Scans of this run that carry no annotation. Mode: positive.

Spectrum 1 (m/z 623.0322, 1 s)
289.9302:52  331.9430:81  351.9505:67  393.9643:144
413.9690:87  415.9658:110  455.9813:163  457.9791:46
475.9897:179  477.9854:286  540.0039:749  541.0050:89
558.0150:238  623.0312:1000

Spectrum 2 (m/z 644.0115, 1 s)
366.8736:55  448.8256:59  519.8038:76  537.4397:61
602.0212:226  622.0283:94  644.0106:1000

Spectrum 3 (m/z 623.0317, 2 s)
125.9665:41  289.9305:48  290.9155:47  331.9429:89
351.9505:73  353.9465:45  393.9629:176  395.9607:37
413.9699:93  415.9655:115  455.9813:139  457.9786:54
475.9895:179  477.9849:279  478.9866:37  540.0036:808
541.0068:75  558.0149:258  559.0179:38  623.0317:1000

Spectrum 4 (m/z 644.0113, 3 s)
438.9148:68  517.9957:62  602.0190:213  622.0316:97
635.8555:55  644.0068:1000

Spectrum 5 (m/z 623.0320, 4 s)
289.9305:54  331.9432:96  333.9395:38  351.9492:84
393.9628:181  395.9597:42  413.9703:117  415.9668:110
455.9826:142  457.9789:54  475.9892:174  477.9856:332
478.9813:38  540.0039:826  541.0055:93  558.0148:244
623.0317:1000

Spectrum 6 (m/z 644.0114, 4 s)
140.9353:45  455.9865:49  519.0079:46  535.4513:48
602.0251:158  622.0057:44  622.0408:54  644.0145:1000

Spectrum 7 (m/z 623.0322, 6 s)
287.9360:37  289.9312:48  290.9154:38  331.9446:96
351.9510:72  353.9470:38  393.9636:200  395.9594:39
413.9712:101  415.9659:117  455.9827:161  457.9769:50
475.9892:178  477.9848:320  478.9836:38  540.0038:850
541.0076:94  558.0148:283  623.0323:1000

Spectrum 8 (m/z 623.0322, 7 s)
289.9322:62  331.9430:118  351.9507:87  393.9634:196
413.9705:130  415.9655:110  455.9823:205  457.9781:67
475.9890:202  477.9844:360  478.9820:47  540.0042:874
541.0060:104  558.0156:315  623.0319:1000

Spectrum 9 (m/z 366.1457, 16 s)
121.0387:1000  122.0414:75  147.0577:39  159.0599:39
164.0853:36  174.0703:61  175.0772:83  176.0871:216
177.0898:31  187.0782:50  188.0870:46  190.1016:45
200.0885:178  202.1040:542  203.1066:57  218.1001:449
219.1072:286  220.1145:94  236.1123:446  237.1161:73
366.1456:812

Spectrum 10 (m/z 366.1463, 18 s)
121.0387:1000  122.0411:82  144.0567:46  145.0659:45
147.0587:45  159.0594:53  161.0601:59  164.0852:86
174.0685:90  175.0768:113  176.0863:203  200.0893:150
202.1041:584  203.1096:113  218.1003:396  219.1066:285
220.1165:85  234.0962:62  236.1114:409  237.1164:85
264.1052:46  366.1447:826

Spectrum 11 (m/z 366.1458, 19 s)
121.0389:1000  122.0436:79  145.0663:42  148.0613:37
154.9618:57  174.0731:53  175.0771:162  176.0860:307
187.0798:65  188.0903:84  190.1035:48  200.0878:229
201.0937:72  202.1041:697  203.1082:125  218.1011:490
219.1070:334  220.1161:125  236.1126:528  237.1149:88
264.1097:72  366.1454:918

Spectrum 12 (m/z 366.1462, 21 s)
121.0389:834  136.0385:79  136.9518:113  146.0552:67
154.9608:89  159.0606:74  164.0869:65  174.0726:74
175.0763:111  176.0926:70  188.0835:65  200.0881:320
202.1046:482  203.1069:64  208.0753:73  218.0990:393
219.1078:322  220.1157:198  230.9491:61  236.1114:401
237.1129:119  366.1456:1000

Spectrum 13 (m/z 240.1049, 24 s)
84.9301:1000  101.9205:64  102.9405:77  114.0668:56
121.0744:56  127.0123:64  133.0748:70  134.9320:110
134.9538:59  136.9128:54  148.0356:64  150.9247:67
152.9472:71  162.9531:274  170.0830:75  180.9644:339
197.1133:68  198.0552:401  198.9740:144  240.1051:250

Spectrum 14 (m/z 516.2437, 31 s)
186.0688:121  187.0721:20  196.0767:17  309.1481:14
335.1265:326  336.1330:70  351.1590:304  352.1622:51
352.9293:10  353.1616:15  413.1771:52  414.1838:21
498.2383:15  516.2437:1000

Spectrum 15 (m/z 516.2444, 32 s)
186.0698:87  187.0716:10  196.0743:20  197.0770:9
264.0838:8  323.1530:9  335.1261:252  336.1317:50
341.1990:9  343.2089:8  351.1587:265  352.1622:78
353.1636:13  413.1793:68  414.1801:10  516.2441:1000

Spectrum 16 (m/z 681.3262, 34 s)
179.0498:23  335.1266:88  336.1301:27  351.1542:167
352.1604:81  440.8231:24  500.2137:125  501.2188:35
502.2332:24  506.7032:22  516.2532:54  517.2443:64
578.2589:26  602.0172:41  622.0247:43  681.3279:1000

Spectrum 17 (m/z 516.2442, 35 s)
150.0664:11  186.0691:125  187.0718:11  196.0744:19
202.0607:17  230.0595:11  257.1118:15  309.1465:20
333.1464:18  335.1253:271  336.1329:58  351.1584:314
352.1660:82  353.1721:16  413.1776:54  447.2239:11
498.2290:25  516.2433:1000

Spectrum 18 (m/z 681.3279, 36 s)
172.9718:55  351.1649:143  353.1648:62  362.2160:76
432.3427:55  500.2197:109  501.2021:51  516.2388:53
681.3242:1000

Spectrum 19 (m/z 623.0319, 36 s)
289.9301:51  290.9148:40  331.9441:92  351.9512:73
353.9468:37  393.9631:186  413.9697:126  415.9656:109
455.9828:161  457.9764:61  475.9902:204  477.9848:336
540.0039:873  541.0076:100  558.0151:278  623.0319:1000

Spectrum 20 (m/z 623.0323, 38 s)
289.9303:57  291.9268:38  329.9484:38  331.9434:104
351.9504:62  353.9485:43  393.9630:201  413.9702:108
415.9660:126  455.9828:160  457.9772:48  475.9891:157
477.9850:322  540.0043:847  541.0070:84  558.0156:249
623.0317:1000

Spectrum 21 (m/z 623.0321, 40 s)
289.9315:52  331.9437:96  351.9510:67  353.9467:45
393.9637:180  413.9702:115  415.9672:110  455.9821:171
457.9772:36  475.9887:192  477.9836:288  478.9838:44
540.0031:794  541.0062:93  558.0141:276  623.0318:1000

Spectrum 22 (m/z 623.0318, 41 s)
289.9317:47  291.9260:43  331.9435:99  351.9500:63
353.9482:39  373.9579:37  393.9631:165  413.9705:120
415.9645:118  455.9820:173  457.9799:49  475.9890:143
477.9846:293  478.9840:38  540.0037:866  541.0070:81
558.0137:276  559.0209:38  623.0309:1000

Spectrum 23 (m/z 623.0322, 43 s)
289.9300:57  291.9270:36  331.9449:102  351.9503:60
353.9465:38  373.9574:36  393.9635:173  413.9698:118
415.9656:97  455.9826:175  457.9780:50  475.9890:170
477.9849:305  540.0037:817  541.0067:109  558.0147:283
623.0323:1000

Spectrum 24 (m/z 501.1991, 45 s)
90.9480:69  114.0630:101  150.0692:399  186.0989:67
244.0807:210  245.0909:73  268.1190:68  309.1271:73
322.1068:66  331.1147:68  392.1476:73  397.1568:71
410.6602:102  420.1447:78  447.6853:78  460.1927:175
469.1982:1000  469.6983:242  470.1998:178  472.2050:81
492.1829:75  501.1960:206

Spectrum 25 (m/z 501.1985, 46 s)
150.0697:490  158.0954:81  244.0796:111  267.0959:89
308.1126:98  322.1167:191  363.1235:73  375.1391:62
383.6518:106  405.6587:100  410.6566:122  419.6614:86
421.1216:63  434.1759:61  447.1832:149  461.1852:67
469.1985:1000  469.7003:427  470.2016:206  472.2062:59
492.1909:55  501.1970:323

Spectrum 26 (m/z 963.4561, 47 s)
162.0364:113  179.0596:93  243.0644:730  295.1514:169
326.1092:140  339.1843:323  340.1889:147  409.2022:186
420.1525:1000  421.1534:255  503.1951:130  537.2365:155
644.0104:495  645.0085:101  703.3146:97  703.3749:99
804.3636:230  805.3580:95  881.4498:237  945.4500:315
946.4534:141  947.4514:119

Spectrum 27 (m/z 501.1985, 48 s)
150.0678:792  151.0706:168  244.0835:301  268.1083:74
274.1015:81  277.0984:112  289.1074:85  291.1210:81
322.1143:106  331.1168:162  356.1082:74  410.6537:96
420.1526:141  421.1599:78  438.1767:111  442.6554:83
447.1929:262  460.1924:117  469.1981:1000  469.6987:620
470.1987:285  501.1987:369

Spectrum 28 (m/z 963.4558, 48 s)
162.0326:166  243.0644:766  243.1188:150  244.0696:155
268.1196:157  295.1534:261  326.1061:173  339.1848:232
341.1996:226  409.1949:260  420.1534:1000  421.1571:373
422.1572:120  503.2002:135  537.2335:131  644.0096:558
804.3677:306  805.3711:168  881.4491:171  927.4268:136
945.4485:441  946.4506:304

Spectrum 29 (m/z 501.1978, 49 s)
142.0639:134  150.0696:796  151.0734:114  244.0822:175
280.0986:112  296.1108:95  300.0966:99  331.1170:110
405.6702:144  410.6569:153  411.1537:125  419.6642:141
420.6556:92  460.1930:170  460.6949:136  469.1985:1000
469.6987:739  470.2011:219  471.1901:135  492.1908:91
492.6935:100  501.1977:308

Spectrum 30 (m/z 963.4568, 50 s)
151.0649:121  162.0345:127  179.0633:117  243.0637:744
268.1188:139  295.1504:264  326.1067:147  339.1812:292
341.1941:114  356.1482:117  391.1886:123  409.2019:177
420.1512:1000  421.1546:219  422.1554:125  503.1937:231
644.0103:506  804.3642:255  805.3599:146  881.4333:126
945.4498:397  946.4431:146

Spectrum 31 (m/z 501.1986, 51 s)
150.0692:760  151.0710:202  167.0584:109  244.0824:127
250.1033:83  258.0860:95  267.0884:110  277.0998:136
308.1151:118  309.1180:103  322.1121:105  349.1317:84
391.6526:93  410.6525:151  419.6562:202  427.1734:106
447.6908:88  460.1935:242  469.1977:1000  469.6996:407
470.2039:264  501.2007:324

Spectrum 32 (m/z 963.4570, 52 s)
162.0347:103  179.0628:119  243.0643:715  244.0690:100
268.1175:117  295.1546:194  326.1070:121  339.1829:302
340.1844:95  341.1961:152  356.1516:104  409.2044:139
420.1521:1000  421.1556:256  503.1942:147  537.2358:183
644.0121:387  804.3653:138  881.4498:129  882.4511:89
945.4456:310  946.4542:169

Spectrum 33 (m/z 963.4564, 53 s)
150.0695:114  151.0649:103  162.0342:138  179.0609:182
243.0639:662  243.1209:117  268.1149:139  295.1538:157
326.1040:140  339.1816:245  341.1996:106  409.2026:188
420.1521:1000  421.1560:215  503.1933:128  644.0133:451
804.3634:281  805.3699:121  881.4338:142  945.4450:395
946.4478:173  947.4603:97

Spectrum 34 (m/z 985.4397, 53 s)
469.1986:44  501.1933:35  501.7079:26  622.0343:37
644.0025:31  851.3755:28  921.4380:594  922.4416:371
923.4397:95  924.4380:50  985.4399:1000

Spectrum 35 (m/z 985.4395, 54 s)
158.9433:39  226.9374:40  437.1674:36  559.2506:57
644.0054:52  877.4174:59  921.4396:941  922.4406:401
923.4231:112  924.4543:75  985.4362:1000

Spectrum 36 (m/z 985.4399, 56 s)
339.1800:53  361.2250:61  362.2259:36  501.2149:46
622.0247:44  644.0196:68  680.0288:39  812.6289:38
921.4407:679  922.4443:335  923.4458:159  985.4365:1000

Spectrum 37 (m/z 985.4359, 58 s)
339.1847:50  622.0275:85  644.0121:153  754.2228:52
921.4416:624  922.4460:392  923.4434:101  985.4384:1000

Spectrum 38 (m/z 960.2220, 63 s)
226.9311:61  339.1858:425  340.1868:125  341.1998:394
343.1823:47  343.2151:108  344.2170:38  357.1898:117
383.9913:55  420.1535:56  511.8286:49  622.0286:77
644.0076:1000  645.0160:189  646.0298:63

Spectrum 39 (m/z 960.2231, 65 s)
243.0685:69  339.1829:705  340.1819:144  341.1975:241
342.2025:52  343.2134:56  357.1980:82  622.0238:41
644.0101:1000  645.0161:117  690.8227:39  710.9886:40

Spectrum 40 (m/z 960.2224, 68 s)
339.1848:606  340.1877:205  341.1978:472  357.1874:78
407.1894:43  622.0308:49  644.0134:1000  645.0114:87

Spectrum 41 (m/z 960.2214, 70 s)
226.9380:48  339.1832:498  340.1840:89  341.1994:243
342.2029:87  343.2116:49  357.1988:100  358.2007:56
622.0278:71  644.0106:1000  645.0106:108  730.7330:33

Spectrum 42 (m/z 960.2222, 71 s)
339.1833:677  339.2744:48  340.1873:192  341.2009:278
342.2007:69  357.1948:61  425.2036:49  622.0255:103
644.0114:1000  645.0112:144  797.1207:43

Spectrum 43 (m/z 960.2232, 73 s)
90.9455:35  339.1823:403  339.2812:33  340.1865:87
341.1975:245  342.2027:79  357.1941:136  358.1907:39
526.9211:34  570.0706:42  586.2711:39  618.7460:38
644.0126:1000  645.0133:108

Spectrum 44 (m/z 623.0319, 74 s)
269.9246:42  289.9305:61  290.9153:37  331.9437:111
351.9503:84  353.9480:48  393.9633:189  413.9700:120
415.9666:101  455.9826:191  457.9786:64  475.9893:201
477.9850:335  478.9841:35  540.0035:793  541.0074:99
558.0152:283  623.0320:1000

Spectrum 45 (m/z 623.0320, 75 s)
289.9300:64  290.9155:37  331.9438:88  351.9506:75
353.9454:43  393.9636:158  413.9712:118  415.9656:106
455.9824:178  457.9771:48  475.9880:175  477.9849:332
478.9834:45  540.0038:783  541.0051:85  558.0147:268
623.0314:1000

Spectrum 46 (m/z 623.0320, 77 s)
289.9305:60  291.9265:37  331.9434:90  351.9499:74
373.9554:38  393.9630:166  413.9708:115  415.9655:104
455.9830:163  457.9784:58  475.9898:187  477.9853:311
478.9821:43  540.0036:781  541.0049:101  558.0150:237
623.0322:1000

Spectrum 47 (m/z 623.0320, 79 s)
287.9357:35  289.9310:50  331.9428:86  351.9504:66
353.9478:35  393.9628:174  413.9694:100  415.9659:108
455.9827:137  457.9784:56  475.9879:180  477.9851:301
478.9846:36  540.0034:790  541.0060:93  558.0146:266
623.0319:1000

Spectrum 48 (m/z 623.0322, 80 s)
269.9226:36  289.9309:50  290.9163:35  331.9431:81
333.9403:41  351.9506:73  353.9461:38  393.9639:181
413.9701:129  415.9668:105  455.9828:162  457.9776:51
475.9891:187  477.9851:315  478.9829:44  540.0036:838
541.0076:79  558.0154:292  623.0313:1000

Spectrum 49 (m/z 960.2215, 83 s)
226.9340:55  337.1650:93  339.1847:745  340.1859:207
341.1971:406  342.2014:71  343.2145:81  357.1968:52
358.1999:50  622.0318:55  644.0099:1000  645.0259:166

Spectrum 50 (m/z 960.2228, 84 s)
90.9480:66  339.1831:745  340.1875:137  341.1983:295
342.2034:79  357.1926:171  358.2011:67  622.0241:81
644.0130:1000  645.0152:142  676.7129:47

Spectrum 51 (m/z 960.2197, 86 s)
339.1821:521  340.1866:179  341.1998:274  342.1989:49
622.0377:32  644.0125:1000  645.0092:183

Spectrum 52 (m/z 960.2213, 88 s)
158.9390:48  339.1823:625  340.1861:133  341.1645:56
341.2010:342  342.2005:72  357.1905:90  358.1971:54
644.0118:1000  645.0140:235

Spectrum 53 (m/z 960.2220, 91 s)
100.9752:74  339.1829:984  340.1853:257  340.2835:55
341.1604:57  341.1985:270  342.2024:63  357.1926:119
622.0237:85  644.0125:1000  645.0171:260  685.7379:52

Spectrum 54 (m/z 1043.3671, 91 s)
162.0328:205  243.0643:1000  244.0660:144  268.1194:263
326.1071:160  373.0630:165  409.2007:267  498.0672:599
499.0683:172  500.0645:527  501.0614:135  581.1010:143
583.1011:167  617.1583:118  882.2758:178  884.2706:158
959.3552:117  961.3680:130  1023.3585:330  1024.3585:217
1025.3560:265  1026.3563:146

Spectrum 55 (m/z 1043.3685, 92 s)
162.0332:207  179.0623:174  243.0643:1000  243.1136:135
244.0658:158  268.1145:238  375.0663:159  391.1893:146
409.2037:512  498.0666:820  499.0709:244  500.0640:824
581.1052:172  583.1022:274  617.1519:159  882.2615:136
884.2716:376  960.3600:179  1023.3644:338  1024.3705:156
1025.3540:400  1026.3635:142

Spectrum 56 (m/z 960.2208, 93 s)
339.1835:674  339.2707:52  340.1888:191  341.1996:384
357.1942:91  427.2089:52  549.0188:51  644.0106:1000
645.0236:130  646.0244:52  675.7441:51  783.7678:52

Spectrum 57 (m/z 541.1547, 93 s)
227.9863:391  229.9823:563  280.0949:104  287.1072:104
300.0988:118  321.9957:101  322.1140:329  323.9954:182
331.1177:233  421.1386:115  486.1467:145  492.1172:118
499.6604:102  500.1479:241  508.1534:720  508.6561:368
509.1513:1000  509.6567:451  510.1519:114  511.1599:244
512.1555:109  541.1504:448

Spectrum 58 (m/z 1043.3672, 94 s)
162.0327:132  179.0629:307  243.0638:1000  268.1145:342
326.1077:131  373.0657:136  391.1878:142  409.2032:428
410.2055:157  498.0662:842  499.0704:210  500.0638:797
501.0673:139  581.1054:139  583.0989:155  882.2750:136
884.2796:275  959.3672:153  961.3549:155  1023.3561:277
1024.3556:144  1025.3578:313

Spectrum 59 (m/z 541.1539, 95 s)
227.9846:548  229.9828:348  300.1097:85  308.1146:116
309.1158:132  321.9986:153  322.1126:163  331.1174:207
363.1145:112  451.1191:95  460.1222:97  486.1427:88
487.1470:150  499.1497:170  500.1467:233  500.6501:84
508.1535:476  508.6541:476  509.1522:1000  509.6578:398
510.1597:183  541.1483:462

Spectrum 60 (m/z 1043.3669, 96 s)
162.0326:131  179.0608:182  243.0642:1000  243.1183:201
244.0661:118  268.1170:166  326.1089:175  391.1890:147
409.2007:409  498.0641:673  499.0695:203  500.0618:604
501.0671:223  581.1016:140  583.0958:178  882.2803:177
883.2708:117  884.2714:229  1023.3458:284  1024.3625:180
1025.3553:354  1026.3566:155

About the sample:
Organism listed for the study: Rivulariaceae
MS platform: maXis
Method: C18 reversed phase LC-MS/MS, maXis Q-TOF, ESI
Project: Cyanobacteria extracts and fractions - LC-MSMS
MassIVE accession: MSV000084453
